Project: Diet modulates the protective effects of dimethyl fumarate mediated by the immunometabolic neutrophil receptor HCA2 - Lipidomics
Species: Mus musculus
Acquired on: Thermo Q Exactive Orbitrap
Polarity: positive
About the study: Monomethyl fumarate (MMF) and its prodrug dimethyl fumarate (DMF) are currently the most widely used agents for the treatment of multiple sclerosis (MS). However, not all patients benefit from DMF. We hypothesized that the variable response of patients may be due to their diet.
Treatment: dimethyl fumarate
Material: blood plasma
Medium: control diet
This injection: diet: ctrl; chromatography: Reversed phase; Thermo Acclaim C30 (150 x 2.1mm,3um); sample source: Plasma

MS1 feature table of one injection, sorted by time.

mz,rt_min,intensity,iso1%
657.581,21.42,3.2e6,-
912.838,21.42,2.9e6,73
395.367,21.42,1.2e6,-
1294.146,21.47,9.7e6,97
1273.168,21.47,7.5e6,-
1943.722,21.47,6.3e6,102
2015.810,21.47,4.5e6,-
2002.809,21.47,3.8e6,-
1987.781,21.47,3.0e6,140
274.260,21.47,1.7e6,-
287.273,21.52,1.0e7,24
259.242,21.52,6.1e6,-
313.288,21.52,5.4e6,17
257.226,21.52,5.2e6,28
2618.333,21.52,4.4e6,125
261.257,21.52,2.4e6,-
285.257,21.52,2.4e6,-
327.304,21.52,2.2e6,-
301.288,21.52,1.9e6,-
671.632,21.52,1.3e6,-
271.241,21.52,1.2e6,-
386.377,21.52,1.2e6,-
723.603,21.56,6.9e6,53
1372.192,21.56,2.1e6,82
1044.955,21.56,1.8e6,-
367.336,21.56,1.5e6,-
866.816,21.61,1.1e7,54
698.592,21.61,1.0e7,26
1347.177,21.61,8.4e6,-
563.540,21.61,7.0e6,37
923.804,21.61,5.6e6,-
871.811,21.61,5.0e6,53
856.811,21.61,4.5e6,-
949.819,21.61,3.3e6,-
1994.752,21.61,2.6e6,104
841.762,21.61,1.9e6,-
1033.899,21.61,1.4e6,-
621.581,21.61,1.1e6,-
893.793,21.65,1.1e7,61
940.869,21.65,9.5e6,55
575.503,21.65,8.5e6,37
1031.951,21.65,8.3e6,-
633.582,21.65,8.1e6,40
744.665,21.65,5.1e6,-
964.873,21.65,4.9e6,78
654.619,21.65,4.5e6,43
1951.785,21.65,4.4e6,160
975.836,21.65,2.5e6,-
2005.823,21.65,2.0e6,-
923.844,21.65,1.3e6,-
381.351,21.65,8.8e5,-
372.371,21.65,6.5e5,-
1277.189,21.70,1.1e7,-
938.856,21.70,8.9e6,67
885.789,21.70,8.1e6,-
607.566,21.70,7.4e6,46
1010.911,21.70,7.3e6,67
919.809,21.70,7.2e6,-
1279.202,21.70,6.9e6,-
1350.198,21.70,6.1e6,63
897.827,21.70,6.0e6,49
1008.897,21.70,3.5e6,72
659.598,21.70,3.3e6,67
615.571,21.70,3.0e6,42
996.893,21.70,2.9e6,73
943.810,21.70,2.9e6,-
1045.967,21.70,2.1e6,94
661.613,21.70,2.1e6,-
945.823,21.70,2.0e6,51
600.507,21.70,1.0e6,-
989.850,21.75,6.9e6,63
1155.026,21.75,4.1e6,-
635.597,21.75,2.9e6,49
1181.044,21.75,2.2e6,83
873.774,21.75,1.4e6,-
902.855,21.75,1.2e6,-
879.742,21.75,1.2e6,-
1131.023,21.75,1.1e6,-
858.828,21.79,6.9e6,54
876.839,21.79,2.6e6,-
951.833,21.79,2.6e6,-
884.843,21.79,2.3e6,-
1034.907,21.79,9.8e5,-
1036.925,21.79,6.9e5,-
674.671,21.84,9.6e6,-
942.885,21.84,8.7e6,-
894.848,21.84,6.9e6,70
832.812,21.84,6.1e6,43
643.602,21.84,5.3e6,62
369.327,21.84,5.0e6,36
1968.818,21.84,3.4e6,-
1025.988,21.84,2.4e6,-
299.273,21.84,1.6e6,-
977.847,21.84,1.5e6,66
921.824,21.89,7.7e6,56
287.273,21.89,5.3e6,-
651.607,21.89,5.1e6,52
737.695,21.89,4.0e6,71
869.789,21.89,3.9e6,-
899.842,21.89,3.7e6,64
257.226,21.89,3.1e6,-
313.288,21.89,3.0e6,-
895.809,21.93,1.1e7,59
1299.255,21.93,9.9e6,-
838.822,21.93,6.4e6,67
998.911,21.93,6.2e6,60
993.940,21.93,6.1e6,-
746.681,21.93,3.2e6,-
873.825,21.93,2.6e6,77
846.827,21.93,2.3e6,-
843.778,21.93,2.0e6,-
992.906,21.93,1.8e6,-
647.574,21.98,6.6e6,46
1929.795,21.98,6.4e6,150
1338.204,21.98,4.2e6,113
939.835,21.98,4.2e6,66
1342.298,21.98,4.2e6,-
1033.968,21.98,3.6e6,94
1965.880,21.98,3.0e6,-
967.889,21.98,2.4e6,-
1985.846,21.98,2.4e6,-
1157.043,21.98,1.9e6,96
947.839,21.98,1.8e6,-
1183.056,21.98,1.5e6,-
687.629,21.98,1.3e6,-
971.840,21.98,1.1e6,-
851.785,21.98,9.9e5,-
968.847,21.98,8.1e5,-
1312.190,22.02,9.8e6,89
965.851,22.02,7.1e6,55
1936.768,22.02,6.8e6,149
1911.762,22.02,6.3e6,72
991.867,22.02,6.1e6,-
1963.780,22.02,5.4e6,71
1348.267,22.02,4.4e6,-
687.604,22.02,3.5e6,59
1265.197,22.02,3.5e6,-
904.870,22.02,3.5e6,61
1314.277,22.02,3.0e6,101
968.901,22.02,2.9e6,71
1038.942,22.02,2.8e6,58
1290.209,22.02,2.7e6,-
579.571,22.02,2.3e6,-
663.629,22.02,1.3e6,-
696.578,22.02,1.1e6,-
973.854,22.02,7.1e5,-
1531.287,22.02,6.9e5,-
645.618,22.07,6.4e6,48
1286.176,22.07,5.6e6,95
397.383,22.07,3.6e6,-
834.828,22.07,3.5e6,-
886.860,22.07,3.3e6,62
1196.129,22.07,2.6e6,-
656.634,22.07,2.1e6,-
1017.884,22.07,1.7e6,60
1953.796,22.07,1.4e6,54
1361.279,22.07,1.0e6,-
1064.958,22.07,8.4e5,-
697.670,22.07,7.3e5,-
1000.927,22.12,1.1e7,72
922.881,22.12,7.4e6,59
860.844,22.12,5.4e6,59
970.917,22.12,5.2e6,-
979.867,22.12,2.8e6,60
1005.883,22.12,2.2e6,64
953.851,22.12,2.0e6,-
671.633,22.12,1.9e6,-
865.800,22.12,1.8e6,57
901.858,22.12,1.7e6,71
643.603,22.12,1.4e6,-
1026.943,22.12,1.4e6,73
808.812,22.12,1.3e6,-
927.835,22.12,1.2e6,80
1052.960,22.12,8.9e5,76
563.577,22.12,5.6e5,-
866.855,22.17,1.1e7,62
871.811,22.17,9.1e6,58
949.857,22.17,7.5e6,68
927.876,22.17,1.6e6,74
579.536,22.17,9.3e5,-
1160.063,22.17,5.9e5,-
1524.421,22.17,4.6e5,-
1576.454,22.17,3.9e5,-
621.618,22.22,9.7e6,42
967.868,22.22,5.5e6,61
1040.959,22.22,3.5e6,64
701.621,22.22,1.4e6,55
874.858,22.22,1.3e6,-
848.844,22.22,1.2e6,-
689.644,22.22,8.7e5,-
1507.286,22.22,7.0e5,80
879.816,22.22,6.5e5,-
1481.267,22.22,6.2e5,83
853.801,22.22,6.0e5,-
1186.079,22.22,5.0e5,-
900.875,22.22,4.9e5,-
1533.302,22.22,4.4e5,102
1078.977,22.22,4.0e5,-
905.834,22.22,3.7e5,-
907.775,22.22,3.1e5,-
1066.975,22.26,4.4e6,74
993.883,22.26,4.4e6,58
1349.282,22.26,3.5e6,94
1019.899,22.26,3.3e6,63
941.853,22.26,2.5e6,60
1354.237,22.26,2.2e6,104
1979.812,22.26,1.1e6,-
2006.848,22.26,9.6e5,-
633.617,22.26,9.1e5,-
1071.931,22.26,8.5e5,-
2008.859,22.26,7.6e5,-
822.828,22.26,6.6e5,65
999.873,22.26,4.0e5,-
964.876,22.26,2.7e5,-
338.342,22.26,2.4e5,-
715.625,22.26,2.2e5,-
1980.835,22.31,9.7e6,140
1975.884,22.31,8.5e6,-
670.651,22.31,5.2e6,-
1306.243,22.31,5.0e6,-
675.606,22.31,3.0e6,45
906.887,22.31,1.8e6,68
607.603,22.31,1.7e6,-
932.903,22.31,1.6e6,63
880.871,22.31,1.3e6,77
911.842,22.31,1.1e6,58
958.919,22.31,1.0e6,69
996.935,22.31,7.1e5,86
937.858,22.31,6.4e5,79
1949.862,22.31,6.1e5,-
1348.191,22.31,3.5e5,92
691.660,22.31,2.8e5,-
870.759,22.31,2.3e5,61
745.764,22.31,2.1e5,-
1263.190,22.36,6.5e6,96
976.928,22.36,5.3e6,72
1002.944,22.36,4.1e6,69
1028.960,22.36,2.9e6,75
862.861,22.36,2.0e6,57
673.651,22.36,1.8e6,48
1092.991,22.36,1.7e6,78
888.877,22.36,1.5e6,66
1054.976,22.36,1.0e6,67
885.827,22.36,8.3e5,-
929.889,22.36,8.1e5,-
867.817,22.36,8.1e5,69
998.950,22.36,7.0e5,69
635.635,22.36,6.7e5,-
1268.145,22.36,6.5e5,96
893.833,22.36,5.4e5,-
914.892,22.36,4.5e5,-
589.593,22.36,3.7e5,-
1098.950,22.36,2.8e5,-
1001.887,22.36,2.7e5,-
823.515,22.36,2.4e5,51
946.791,22.36,2.2e5,-
946.919,22.40,7.9e6,66
647.635,22.40,6.1e6,47
951.875,22.40,3.9e6,66
972.934,22.40,3.5e6,72
950.913,22.40,3.4e6,58
1080.994,22.40,1.9e6,77
1342.239,22.40,1.4e6,109
1338.287,22.40,1.1e6,54
981.884,22.40,1.1e6,74
1007.900,22.40,1.0e6,62
955.868,22.40,8.0e5,70
836.846,22.40,7.9e5,62
1033.916,22.40,6.0e5,86
1085.948,22.40,5.2e5,76
1994.847,22.40,4.6e5,148
841.800,22.40,4.6e5,-
920.849,22.40,4.4e5,-
1990.911,22.40,3.7e5,-
1213.108,22.40,2.5e5,-
1536.327,22.40,2.1e5,-
920.904,22.45,9.3e6,64
925.859,22.45,7.0e6,65
977.890,22.45,1.7e6,69
675.666,22.45,8.6e5,56
903.879,22.45,8.2e5,-
1119.009,22.45,6.8e5,76
897.778,22.45,5.0e5,-
1510.309,22.45,2.8e5,-
955.909,22.45,2.1e5,-
1042.978,22.50,5.1e6,77
1016.962,22.50,4.5e6,71
894.889,22.50,4.4e6,63
991.950,22.50,4.4e6,38
899.844,22.50,4.0e6,63
1068.994,22.50,3.5e6,77
649.650,22.50,2.0e6,48
1073.950,22.50,9.9e5,-
876.876,22.50,5.3e5,-
1107.010,22.50,4.7e5,85
902.891,22.50,3.5e5,-
920.777,22.50,3.1e5,-
881.834,22.50,3.0e5,52
907.849,22.50,2.1e5,-
1095.010,22.54,7.5e6,77
964.931,22.54,3.5e6,68
1099.966,22.54,2.4e6,77
995.902,22.54,1.7e6,71
1047.933,22.54,1.6e6,66
1021.918,22.54,1.4e6,68
1145.026,22.54,3.7e5,88
850.862,22.54,2.7e5,-
969.887,22.58,1.1e6,62
934.921,22.58,7.5e5,65
939.876,22.58,7.3e5,62
901.731,22.58,2.8e5,61
986.954,22.58,2.1e5,96
913.861,22.62,6.7e5,65
960.938,22.62,4.9e5,72
1171.042,22.62,4.6e5,-
1036.936,22.62,3.1e5,-
965.892,22.62,3.0e5,67
1331.257,22.64,2.4e6,104
1056.995,22.64,1.8e6,77
1121.026,22.64,1.5e6,79
1083.011,22.64,1.4e6,79
1004.962,22.64,1.2e6,69
1061.950,22.64,6.0e5,75
1336.210,22.64,5.7e5,97
908.906,22.64,5.4e5,68
1125.981,22.64,5.4e5,77
1087.966,22.64,5.1e5,78
1009.918,22.64,4.2e5,66
916.910,22.64,2.5e5,61
974.952,22.69,1.5e6,-
890.895,22.69,4.1e5,60
895.850,22.69,2.5e5,49
1109.026,22.71,2.1e6,81
1030.979,22.71,1.1e6,72
978.947,22.71,9.1e5,59
1113.981,22.71,6.2e5,80
1000.968,22.71,5.7e5,67
316.189,22.71,4.7e5,19
1035.934,22.71,3.9e5,-
1005.922,22.71,3.0e5,66
983.901,22.71,2.7e5,76
948.936,22.74,2.7e6,70
953.891,22.74,2.0e6,67
675.668,22.74,1.0e6,50
1147.041,22.74,6.7e5,81
931.909,22.74,2.3e5,68
1151.996,22.74,2.2e5,92
1097.026,22.76,6.6e6,78
1044.995,22.76,1.8e6,73
1049.950,22.76,6.0e5,72
1071.011,22.79,6.1e6,78
1101.981,22.79,2.1e6,79
1075.965,22.79,2.1e6,74
649.652,22.79,2.0e6,46
927.875,22.79,1.8e6,65
922.920,22.79,1.7e6,66
975.956,22.79,1.1e6,37
979.907,22.79,1.0e6,68
677.683,22.79,4.9e5,51
1271.094,22.79,2.0e5,96
1127.996,22.82,2.4e6,83
1018.979,22.82,1.7e6,71
1023.933,22.82,6.1e5,74
903.746,22.82,4.0e5,-
922.790,22.82,3.7e5,53
1123.042,22.85,6.8e6,80
992.963,22.85,1.2e6,72
997.918,22.85,3.9e5,69
1173.057,22.85,3.6e5,81
962.952,22.88,3.3e5,63
967.907,22.88,2.4e5,67
1111.042,22.92,1.8e6,82
1059.011,22.92,7.2e5,75
1399.321,22.92,3.5e5,101
1063.967,22.92,2.6e5,70
1085.027,22.95,1.6e6,79
1115.998,22.95,6.6e5,75
1032.995,22.95,5.6e5,68
1149.056,22.95,4.9e5,81
941.892,22.95,2.5e5,67
936.937,22.95,2.3e5,76
1037.950,22.95,2.0e5,75
1089.982,22.98,6.7e5,73
1137.058,23.00,4.1e5,78
1006.979,23.03,2.8e5,61
1029.000,23.03,2.3e5,66
1073.027,23.06,2.2e6,74
1077.982,23.06,8.7e5,73
976.968,23.06,6.9e5,67
981.923,23.06,6.3e5,72
877.730,23.06,4.3e5,60
904.749,23.06,2.4e5,-
1273.111,23.06,2.3e5,87
1125.057,23.08,5.5e6,81
1130.012,23.08,2.2e6,79
1099.042,23.11,5.3e6,81
1103.997,23.11,2.0e6,80
1047.010,23.11,1.2e6,70
677.684,23.11,4.9e5,51
1051.966,23.11,4.0e5,75
